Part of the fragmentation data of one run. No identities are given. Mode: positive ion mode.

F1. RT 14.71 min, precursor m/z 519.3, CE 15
m/z, интенсивность
70.5, 1151
86.1, 1172
106.5, 2150
178.1, 1259
181.1, 1324
206.1, 1997
211.1, 1346
234.1, 1272
234.1, 1333
275.3, 1302
280.2, 1628
292.2, 1367
336.2, 1338
336.2, 2771
381.3, 2474
396.0, 1650
427.0, 1562
462.2, 1151
463.1, 1281
464.1, 1216
483.2, 1237
519.3, 10000

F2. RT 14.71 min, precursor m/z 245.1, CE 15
m/z, интенсивность
82.5, 1738
85.4, 1848
117.1, 1630
130.2, 1522
134.1, 1630
137.1, 1630
141.0, 2064
145.0, 2283
145.4, 2717
167.3, 10000
179.3, 1738
191.1, 2390
193.3, 3369
203.0, 2493
205.3, 2607
210.5, 1630
239.7, 7173
242.9, 1630
245.1, 2607

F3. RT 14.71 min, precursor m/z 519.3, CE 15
m/z, интенсивность
84.1, 637
133.1, 489
236.1, 750
263.1, 966
291.2, 1580
300.3, 443
336.2, 545
337.2, 591
372.1, 1085
372.2, 642
381.3, 506
382.3, 591
474.2, 551
474.3, 436
474.3, 1075
476.2, 443
478.2, 443
484.8, 443
487.8, 580
509.9, 454
519.3, 1124
519.3, 10000

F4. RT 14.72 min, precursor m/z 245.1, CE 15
m/z, интенсивность
58.1, 4126
119.1, 5894
126.9, 4126
136.6, 8838
143.1, 4419
154.1, 4714
171.1, 4419
191.0, 7959
193.8, 5010
194.0, 4419
225.7, 10000
245.1, 8252

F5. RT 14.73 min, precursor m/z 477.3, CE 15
m/z, интенсивность
121.1, 161
138.1, 244
145.1, 255
153.1, 203
163.1, 560
168.1, 209
173.1, 282
191.1, 431
219.1, 162
248.2, 161
266.2, 332
267.2, 256
276.2, 624
294.2, 1772
295.2, 464
386.2, 368
414.2, 351
415.2, 196
432.2, 4795
433.2, 1075
434.2, 250
477.3, 10000

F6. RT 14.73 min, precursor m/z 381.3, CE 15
m/z, интенсивность
121.1, 686
122.1, 509
124.1, 535
125.9, 564
126.1, 1239
128.1, 520
164.1, 465
178.1, 487
179.1, 885
180.1, 1825
206.1, 941
207.1, 598
225.2, 652
234.1, 2146
236.1, 1049
236.1, 525
279.2, 1438
291.2, 4873
336.2, 4138
337.2, 1471
351.7, 509
381.3, 10000

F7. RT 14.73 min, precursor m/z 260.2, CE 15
m/z, интенсивность
69.0, 10000
80.0, 3862
112.6, 4250
118.0, 3091
120.1, 4636
121.1, 3091
121.6, 5010
140.1, 4058
148.0, 4250
153.1, 4829
155.1, 8887
164.1, 2898
169.6, 4058
178.1, 6182
179.1, 3477
179.5, 7920
180.9, 4404
193.0, 3284
221.0, 4058
245.1, 4058
246.1, 2898
252.1, 5796

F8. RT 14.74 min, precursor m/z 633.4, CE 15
m/z, интенсивность
128.9, 441
320.2, 476
348.2, 569
377.2, 372
405.2, 464
486.2, 424
486.2, 725
487.2, 499
488.2, 705
527.3, 418
543.3, 451
543.3, 364
544.3, 464
566.2, 418
570.3, 546
588.3, 673
590.3, 464
615.3, 476
615.4, 557
633.3, 476
633.4, 880
633.4, 10000

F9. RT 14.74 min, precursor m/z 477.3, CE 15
m/z, интенсивность
135.1, 186
153.1, 252
163.1, 731
173.1, 160
191.1, 484
191.1, 204
219.1, 202
237.1, 191
266.2, 807
276.2, 591
294.2, 1747
295.2, 324
312.2, 159
386.2, 410
387.2, 156
414.2, 173
414.2, 600
432.2, 4290
433.2, 1304
434.2, 255
477.3, 10000
477.3, 154

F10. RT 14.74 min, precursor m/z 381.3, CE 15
m/z, интенсивность
80.1, 396
112.1, 717
121.1, 663
126.1, 671
136.0, 372
149.1, 485
166.1, 606
178.1, 733
178.1, 380
180.1, 549
206.1, 398
232.1, 436
234.1, 1552
261.2, 542
263.2, 792
279.2, 711
291.2, 1897
291.2, 556
293.2, 436
322.2, 482
336.2, 2188
381.3, 10000

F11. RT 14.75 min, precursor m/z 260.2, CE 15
m/z, интенсивность
56.7, 7632
75.0, 2500
79.1, 3027
112.6, 2368
134.2, 2368
135.0, 2368
147.1, 4080
149.1, 2368
153.0, 5264
155.7, 2632
165.1, 7104
166.1, 2632
169.0, 6577
174.1, 4080
178.0, 3552
178.1, 3552
192.1, 10000
215.1, 2764
221.0, 6436
234.1, 4080
237.6, 8159
252.1, 2500

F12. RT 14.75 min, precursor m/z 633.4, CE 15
m/z, интенсивность
86.1, 433
276.4, 292
330.2, 357
348.2, 642
432.2, 693
444.2, 390
450.2, 325
455.6, 357
486.2, 1126
487.2, 768
526.5, 1256
544.3, 671
571.3, 617
572.3, 399
588.3, 2161
589.3, 401
589.3, 503
589.4, 314
616.4, 422
633.3, 552
633.4, 3550
633.4, 10000

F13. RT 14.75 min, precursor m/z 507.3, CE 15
m/z, интенсивность
84.1, 742
86.1, 735
135.0, 873
152.1, 565
168.1, 1620
187.9, 522
194.1, 981
223.1, 533
247.3, 554
279.2, 823
320.0, 576
324.2, 2118
325.3, 544
339.5, 693
340.6, 554
379.5, 565
417.2, 1588
462.3, 3093
463.2, 586
463.3, 1385
507.3, 1365
507.3, 10000

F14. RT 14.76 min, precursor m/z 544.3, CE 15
m/z, интенсивность
58.4, 273
112.1, 2273
117.5, 245
152.1, 238
157.1, 907
213.1, 251
258.2, 501
283.2, 263
352.7, 292
361.2, 590
379.2, 328
412.2, 358
428.0, 239
455.2, 280
457.2, 263
481.2, 301
481.2, 292
499.2, 4817
500.3, 1403
501.3, 275
513.5, 346
544.3, 10000

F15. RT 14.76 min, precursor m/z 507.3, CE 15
m/z, интенсивность
112.1, 950
121.1, 448
134.1, 405
140.1, 1188
162.2, 334
168.1, 1205
192.1, 396
194.1, 836
222.2, 924
267.2, 378
268.2, 625
279.2, 1365
324.2, 1218
333.2, 370
362.2, 519
369.3, 812
397.6, 343
417.2, 2161
462.3, 4402
463.3, 950
507.3, 373
507.3, 10000

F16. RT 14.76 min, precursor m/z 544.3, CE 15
m/z, интенсивность
96.1, 212
112.1, 698
157.1, 693
176.1, 203
224.3, 270
238.1, 198
318.1, 185
326.0, 248
333.2, 288
335.6, 194
361.2, 220
361.2, 352
362.2, 239
379.2, 266
381.1, 216
415.2, 171
417.2, 221
499.2, 3499
500.3, 748
501.3, 176
544.3, 10000
544.3, 197

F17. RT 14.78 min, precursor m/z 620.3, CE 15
m/z, интенсивность
66.7, 742
157.0, 610
214.1, 694
231.0, 706
307.2, 801
308.2, 718
317.2, 1279
336.2, 1615
337.8, 801
380.3, 694
529.2, 852
532.2, 670
557.2, 945
574.3, 661
575.2, 2571
576.2, 1172
576.3, 1071
578.2, 646
580.8, 742
603.8, 634
607.0, 825
620.3, 10000

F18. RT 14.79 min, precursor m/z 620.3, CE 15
m/z, интенсивность
124.1, 591
200.0, 552
204.1, 560
234.2, 565
317.2, 591
335.2, 764
363.2, 668
388.1, 539
422.9, 501
428.3, 642
432.9, 591
464.5, 552
474.2, 526
529.2, 764
538.3, 1002
575.2, 1129
575.3, 1199
575.3, 873
576.3, 1022
578.2, 488
620.3, 10000
620.4, 488

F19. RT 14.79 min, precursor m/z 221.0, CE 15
m/z, интенсивность
56.7, 3738
59.6, 3333
59.9, 3435
62.3, 2900
74.2, 2793
75.2, 3738
81.9, 3230
82.8, 3101
94.8, 3013
95.6, 3635
114.4, 3130
117.7, 5254
118.0, 2827
119.1, 3938
132.5, 4038
152.9, 3230
155.2, 10000
171.5, 2827
179.7, 3333
202.7, 5757
204.5, 2930
207.2, 6060

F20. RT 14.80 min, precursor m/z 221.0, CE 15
m/z, интенсивность
98.4, 2174
99.0, 10000
134.1, 3333
143.1, 2029
147.1, 2174
151.4, 3479
177.4, 5361
191.0, 3479
191.3, 2029
195.1, 3479
202.9, 2754
206.1, 3767
207.0, 6230
207.1, 5073
209.0, 3914

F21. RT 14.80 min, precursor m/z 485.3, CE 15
m/z, интенсивность
94.5, 401
99.1, 1104
122.8, 492
144.1, 512
152.1, 452
174.9, 582
182.2, 974
196.2, 512
212.2, 552
270.2, 512
287.8, 442
305.1, 682
348.5, 562
380.4, 532
382.0, 432
440.2, 880
440.2, 4775
441.2, 832
441.2, 431
444.2, 1365
476.8, 943
485.3, 10000

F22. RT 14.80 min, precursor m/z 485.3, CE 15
m/z, интенсивность
58.1, 986
99.1, 2081
144.1, 533
160.1, 349
166.9, 853
175.1, 431
180.3, 544
203.1, 400
245.2, 411
263.1, 421
275.2, 749
275.2, 396
306.2, 596
369.2, 421
398.2, 472
405.7, 668
416.1, 637
440.2, 658
440.2, 2810
441.2, 894
444.2, 3101
485.3, 10000

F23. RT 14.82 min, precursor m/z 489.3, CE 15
m/z, интенсивность
61.2, 1433
68.3, 1406
73.3, 1115
133.1, 1193
142.8, 1194
149.1, 1619
155.9, 1354
160.2, 1248
186.1, 1672
196.2, 1061
250.1, 1487
252.4, 2043
277.7, 1406
306.2, 1453
324.2, 1512
363.6, 1964
398.2, 1487
426.2, 3423
444.2, 9551
445.2, 1539
481.8, 1141
489.3, 10000

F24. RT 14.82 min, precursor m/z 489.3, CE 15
m/z, интенсивность
102.2, 614
115.0, 686
120.1, 903
139.1, 740
159.4, 632
168.1, 722
175.1, 831
203.1, 794
297.0, 668
306.2, 5957
324.2, 722
351.9, 722
400.2, 812
426.2, 1227
433.0, 776
444.2, 6465
445.2, 650
446.2, 1259
448.6, 1191
460.8, 1407
472.3, 867
489.3, 10000

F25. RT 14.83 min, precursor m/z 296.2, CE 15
m/z, интенсивность
53.3, 5508
54.2, 5151
58.8, 4312
123.4, 5151
124.8, 5269
135.3, 8262
155.0, 9458
164.7, 5269
180.8, 4790
183.6, 5630
198.9, 4192
206.5, 4192
242.2, 8384
251.1, 10000
251.6, 6348
260.7, 6465
264.8, 6226
269.2, 6465
273.7, 8799
274.8, 4431
278.6, 6704
296.2, 4431

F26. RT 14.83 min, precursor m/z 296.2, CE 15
m/z, интенсивность
76.1, 3484
83.3, 3635
96.5, 8789
116.5, 5151
122.1, 5303
150.1, 4849
161.8, 10000
168.1, 4697
182.1, 9849
182.6, 4395
184.4, 10000
191.1, 5303
192.1, 6211
193.0, 4849
196.9, 3635
242.2, 7422
251.1, 6812
251.2, 9185
261.1, 4395
274.5, 3789
278.2, 4697
279.2, 3635

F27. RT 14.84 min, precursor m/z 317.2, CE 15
m/z, интенсивность
69.9, 2961
71.5, 2598
77.0, 3506
79.9, 2781
109.0, 3081
122.5, 2839
127.7, 4048
146.6, 2539
147.1, 2598
168.1, 2478
177.0, 2781
191.5, 2720
202.6, 2539
230.6, 2598
231.2, 3142
232.4, 2961
234.2, 3506
272.1, 10000
273.1, 2478
275.5, 2900
294.7, 5620
317.2, 3022

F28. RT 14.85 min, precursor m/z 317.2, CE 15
m/z, интенсивность
79.0, 2261
84.3, 2700
95.1, 2043
107.1, 5840
112.1, 6934
151.0, 2920
152.1, 2847
175.1, 2407
189.1, 2700
191.4, 2043
212.1, 3357
235.2, 3503
245.2, 2263
255.9, 2627
267.0, 4526
272.1, 10000
279.1, 2405
288.2, 2627
294.7, 2773
295.2, 3416
295.2, 6221
317.2, 4138

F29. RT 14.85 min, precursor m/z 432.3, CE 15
m/z, интенсивность
53.2, 704
68.7, 580
109.0, 2742
125.1, 1997
136.1, 1140
137.1, 5078
137.1, 837
165.1, 862
182.1, 2954
193.1, 754
221.2, 1224
222.2, 2751
249.2, 1885
250.2, 564
252.9, 572
267.2, 613
387.2, 4348
388.2, 673
388.2, 900
388.2, 1132
432.3, 10000
432.3, 534

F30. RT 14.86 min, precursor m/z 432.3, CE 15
m/z, интенсивность
80.0, 520
103.1, 457
109.0, 1340
125.1, 761
136.1, 726
137.1, 3918
138.1, 1133
164.1, 685
182.1, 592
182.1, 510
184.1, 381
221.2, 509
222.1, 1440
229.1, 451
249.2, 1245
387.2, 3687
388.2, 2700
388.2, 1162
389.2, 382
389.2, 369
389.2, 633
432.3, 10000

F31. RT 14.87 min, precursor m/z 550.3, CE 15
m/z, интенсивность
91.8, 525
123.0, 350
134.6, 308
157.1, 362
163.1, 688
179.0, 434
191.1, 392
217.1, 284
267.2, 284
277.1, 302
280.4, 380
290.1, 338
299.1, 289
316.0, 621
388.1, 314
501.8, 543
505.3, 750
506.2, 1517
531.3, 320
541.5, 374
541.8, 302
550.3, 10000

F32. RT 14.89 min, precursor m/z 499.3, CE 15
m/z, интенсивность
108.0, 1802
109.0, 1802
109.0, 2379
121.1, 1904
128.6, 1292
174.1, 1360
180.1, 1971
188.1, 1528
289.2, 2108
290.2, 1257
291.8, 1870
297.8, 1428
316.2, 1292
317.2, 1400
317.2, 1489
453.2, 2617
454.2, 6108
455.2, 2208
455.2, 1633
457.2, 2686
459.0, 1699
499.3, 10000

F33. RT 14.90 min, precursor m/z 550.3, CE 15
m/z, интенсивность
84.1, 507
126.1, 382
136.1, 392
137.1, 470
165.1, 909
166.1, 783
170.5, 666
191.0, 999
197.1, 1342
257.0, 578
266.2, 901
276.1, 499
294.2, 597
312.2, 568
339.2, 509
343.1, 440
412.3, 382
505.3, 1693
506.2, 1439
507.2, 614
507.2, 682
550.3, 10000

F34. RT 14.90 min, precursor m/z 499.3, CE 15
m/z, интенсивность
84.0, 2043
84.1, 1737
148.1, 2078
148.1, 1907
157.1, 2196
177.1, 1992
193.1, 1941
289.2, 3320
316.2, 1752
334.2, 1941
335.2, 1941
335.2, 3779
454.2, 1686
454.2, 3013
455.2, 4817
455.2, 3577
456.2, 4666
457.2, 1788
458.2, 1737
481.1, 2913
499.3, 8696
499.3, 10000

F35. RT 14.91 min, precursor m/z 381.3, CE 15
m/z, интенсивность
65.6, 530
122.1, 415
126.1, 583
157.1, 415
166.1, 568
180.1, 399
206.1, 399
225.2, 499
234.1, 1370
235.1, 499
236.1, 945
238.1, 461
238.1, 472
253.6, 652
279.2, 568
291.2, 2280
292.2, 975
322.2, 458
323.0, 430
336.2, 2627
337.2, 1237
381.3, 10000

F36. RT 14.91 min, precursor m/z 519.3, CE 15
m/z, интенсивность
96.1, 341
126.1, 410
165.1, 282
166.1, 319
178.1, 223
180.1, 282
206.1, 798
234.1, 542
252.1, 277
266.2, 223
279.2, 277
291.2, 1002
336.2, 1213
344.2, 601
373.1, 250
381.3, 1437
382.3, 395
429.2, 335
460.5, 250
474.3, 1703
519.3, 227
519.3, 10000

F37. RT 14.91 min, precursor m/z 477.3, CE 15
m/z, интенсивность
138.1, 376
139.1, 277
145.1, 312
163.1, 381
219.1, 271
222.2, 301
248.2, 286
266.2, 468
294.2, 2627
297.1, 249
310.1, 266
321.1, 277
341.2, 306
368.2, 283
386.2, 249
386.2, 486
414.2, 954
415.2, 486
432.2, 5034
433.2, 1029
434.2, 659
477.3, 10000

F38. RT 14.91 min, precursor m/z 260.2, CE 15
m/z, интенсивность
89.0, 1387
111.4, 1383
120.1, 1752
127.9, 1752
131.5, 1313
150.1, 4014
155.1, 6353
156.1, 4744
160.9, 1460
161.1, 1752
165.6, 2482
178.1, 2627
180.1, 2263
188.0, 1678
191.0, 1460
194.6, 4160
215.6, 4380
221.0, 3284
238.1, 3723
245.1, 10000
252.1, 2993
260.2, 2190

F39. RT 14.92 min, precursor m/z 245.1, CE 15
m/z, интенсивность
85.8, 4545
124.4, 4545
135.0, 6363
149.1, 6967
166.6, 4545
191.0, 7877
209.6, 5755
245.1, 10000

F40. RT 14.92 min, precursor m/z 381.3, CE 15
m/z, интенсивность
86.1, 614
98.1, 537
104.1, 537
136.1, 690
137.0, 515
160.1, 866
164.1, 964
165.1, 767
178.1, 1118
180.1, 526
181.1, 635
206.1, 767
225.2, 1001
234.1, 1373
236.1, 773
263.1, 800
279.2, 677
290.9, 614
291.2, 4036
336.2, 5063
372.0, 866
381.3, 10000

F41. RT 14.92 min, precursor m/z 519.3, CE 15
m/z, интенсивность
84.1, 331
121.1, 292
132.1, 320
165.1, 572
166.1, 734
166.1, 292
206.1, 308
234.1, 748
236.1, 492
263.2, 634
291.2, 855
291.2, 367
335.9, 387
336.2, 807
381.3, 1251
382.3, 367
399.2, 275
453.9, 292
474.3, 1553
500.3, 286
501.3, 297
519.3, 10000

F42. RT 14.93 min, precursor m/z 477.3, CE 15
m/z, интенсивность
67.1, 561
112.1, 500
113.1, 409
135.1, 622
146.1, 402
153.1, 955
163.1, 811
194.1, 424
219.1, 735
248.2, 534
276.2, 402
294.2, 1500
295.2, 993
312.2, 462
352.5, 409
386.2, 409
432.2, 4487
433.2, 1887
434.2, 551
434.2, 432
477.3, 10000
477.3, 394

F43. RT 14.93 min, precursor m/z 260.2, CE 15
m/z, интенсивность
79.0, 4150
91.1, 3584
106.1, 2830
119.0, 4888
120.1, 4529
121.3, 5093
124.1, 3584
125.1, 3887
135.0, 3396
138.1, 4150
144.1, 3323
155.0, 5474
155.1, 9224
178.1, 3169
178.1, 2869
179.1, 3584
195.1, 3533
215.5, 3396
224.1, 6792
224.1, 2830
233.1, 3020
252.1, 10000

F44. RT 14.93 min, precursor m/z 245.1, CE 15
m/z, интенсивность
65.0, 5249
67.1, 4221
148.1, 4666
193.2, 3110
195.0, 6665
203.1, 10000
209.9, 5776
216.2, 3333
237.1, 5332
245.1, 4236
245.1, 9541

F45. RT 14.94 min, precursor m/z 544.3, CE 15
m/z, интенсивность
52.6, 341
112.1, 1300
152.1, 454
157.1, 255
157.1, 431
182.1, 257
230.2, 279
231.1, 265
238.1, 225
296.7, 272
304.1, 227
305.1, 232
347.0, 290
353.9, 243
361.2, 634
362.2, 283
386.2, 228
488.6, 475
499.2, 2925
500.2, 1171
544.3, 10000
544.3, 398

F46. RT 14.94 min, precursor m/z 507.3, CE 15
m/z, интенсивность
103.1, 583
112.1, 539
135.0, 592
140.1, 470
154.1, 521
165.1, 557
168.1, 999
193.8, 539
222.1, 734
223.1, 530
267.2, 472
279.2, 619
324.2, 477
417.2, 881
456.2, 539
462.3, 2213
462.3, 800
463.3, 625
464.2, 535
507.3, 1707
507.3, 2095
507.3, 10000

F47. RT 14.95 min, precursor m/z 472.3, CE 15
m/z, интенсивность
143.2, 559
150.1, 521
152.1, 546
171.1, 470
204.1, 4531
209.0, 445
222.1, 2032
223.2, 914
250.1, 445
312.1, 775
353.2, 559
370.2, 3496
371.2, 947
372.2, 686
410.2, 470
413.2, 470
427.2, 2844
428.2, 476
428.2, 858
429.2, 584
430.2, 953
472.3, 10000

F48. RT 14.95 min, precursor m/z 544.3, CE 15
m/z, интенсивность
86.5, 179
112.1, 667
112.1, 283
124.1, 179
152.1, 296
157.1, 746
179.1, 164
230.2, 353
248.2, 305
258.1, 186
333.2, 336
361.2, 157
498.3, 268
498.8, 286
499.2, 4409
500.2, 176
500.3, 642
514.8, 207
526.3, 161
544.3, 143
544.3, 10000
544.3, 182

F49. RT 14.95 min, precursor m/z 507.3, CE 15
m/z, интенсивность
84.0, 353
86.1, 579
112.1, 559
168.1, 953
185.0, 362
222.1, 542
223.0, 403
267.2, 988
279.2, 330
317.2, 329
324.2, 1101
325.2, 344
369.3, 711
381.0, 394
417.2, 1685
418.2, 616
461.2, 492
462.2, 382
462.3, 2449
507.2, 419
507.3, 1432
507.3, 10000

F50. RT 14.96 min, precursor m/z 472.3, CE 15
m/z, интенсивность
204.1, 3643
217.1, 1137
222.2, 10000
284.1, 1370
286.1, 1137
291.2, 1166
291.2, 1604
352.2, 1895
354.2, 1224
370.2, 4956
370.2, 2041
371.2, 1704
373.1, 1254
386.7, 1691
427.2, 3733
428.2, 1316
428.2, 1888
429.3, 1682
429.3, 1224
430.2, 2128
472.3, 6938
472.3, 6294

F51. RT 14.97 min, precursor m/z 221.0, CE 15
m/z, интенсивность
50.8, 7368
78.8, 3721
81.7, 3953
86.8, 3604
87.2, 6978
94.8, 3464
96.8, 6396
99.0, 4187
115.1, 5117
118.7, 4883
138.0, 3721
149.2, 4883
157.6, 4070
158.1, 5581
161.3, 3489
164.4, 3596
189.1, 6860
191.0, 5933
197.4, 3721
204.3, 4768
207.0, 10000
209.0, 3372

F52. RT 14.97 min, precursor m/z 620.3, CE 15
m/z, интенсивность
70.0, 330
86.1, 369
112.1, 345
204.1, 416
250.1, 416
283.8, 393
289.2, 895
308.2, 423
320.2, 322
335.2, 1100
358.5, 416
498.2, 511
509.2, 361
557.2, 770
574.5, 534
575.2, 3545
576.2, 907
576.2, 648
595.0, 385
620.3, 10000
620.4, 335
620.4, 647

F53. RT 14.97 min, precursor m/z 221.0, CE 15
m/z, интенсивность
99.0, 2150
117.0, 1401
125.1, 1682
150.1, 1495
207.0, 10000

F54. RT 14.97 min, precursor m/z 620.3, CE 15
m/z, интенсивность
157.0, 643
204.1, 829
253.0, 693
335.2, 923
336.2, 635
415.0, 519
438.0, 649
529.3, 952
531.9, 750
547.2, 837
558.2, 693
574.3, 1371
575.2, 3691
575.3, 1212
576.2, 577
576.2, 923
576.3, 808
577.2, 923
578.4, 1025
620.3, 10000
620.3, 6240
620.4, 1643

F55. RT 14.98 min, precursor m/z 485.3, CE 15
m/z, интенсивность
54.1, 544
56.4, 795
61.3, 598
69.5, 455
70.9, 589
91.1, 455
97.7, 580
99.1, 735
100.1, 492
144.1, 696
151.9, 589
191.1, 670
288.7, 660
305.1, 919
307.7, 473
332.7, 491
425.2, 482
440.2, 4080
441.2, 1960
476.9, 643
479.1, 732
485.3, 10000

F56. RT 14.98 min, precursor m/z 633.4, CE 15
m/z, интенсивность
65.7, 243
84.6, 287
124.1, 249
175.1, 275
238.1, 268
268.1, 249
302.2, 268
348.2, 911
352.1, 249
402.0, 262
409.3, 287
415.2, 381
444.2, 368
486.2, 255
497.3, 312
515.3, 374
518.3, 343
543.3, 368
563.9, 249
588.3, 1172
621.8, 249
633.4, 10000

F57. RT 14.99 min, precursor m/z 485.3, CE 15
m/z, интенсивность
99.1, 1204
112.1, 374
144.2, 294
189.1, 695
237.1, 285
250.1, 490
268.2, 294
277.2, 740
280.7, 383
305.1, 330
313.7, 294
320.2, 366
409.0, 339
419.0, 276
440.2, 4690
441.2, 428
441.2, 526
443.2, 276
444.2, 351
448.2, 615
474.6, 258
485.3, 10000

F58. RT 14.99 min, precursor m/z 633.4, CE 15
m/z, интенсивность
84.0, 222
113.1, 226
120.1, 374
302.2, 333
308.0, 235
348.2, 260
395.0, 279
406.2, 311
460.5, 228
531.3, 203
544.3, 349
551.2, 298
570.3, 489
571.3, 222
574.3, 432
584.6, 197
588.3, 1053
589.3, 616
592.6, 209
617.4, 470
633.3, 209
633.4, 10000

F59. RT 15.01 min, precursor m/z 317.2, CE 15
m/z, интенсивность
56.2, 2051
56.3, 1611
62.1, 1648
68.3, 1611
69.7, 4358
84.0, 1904
86.1, 1685
100.4, 2563
123.5, 1721
158.1, 2380
201.9, 1758
206.9, 2014
212.6, 2197
225.7, 2271
229.5, 2490
242.5, 1978
263.6, 1978
272.1, 10000
272.6, 3589
294.7, 9688
298.7, 1978
317.2, 5049

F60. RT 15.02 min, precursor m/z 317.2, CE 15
m/z, интенсивность
121.1, 4194
136.2, 3147
146.6, 6294
157.1, 5054
161.1, 7437
165.1, 4099
174.1, 7246
178.1, 3052
203.1, 7056
212.1, 2957
212.6, 4958
242.6, 3528
248.2, 3718
251.1, 4194
264.6, 3433
267.2, 5146
272.1, 10000
272.1, 4675
272.6, 6982
272.6, 4065
294.7, 6006
317.2, 6958

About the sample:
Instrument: Waters SYNAPT G2-S
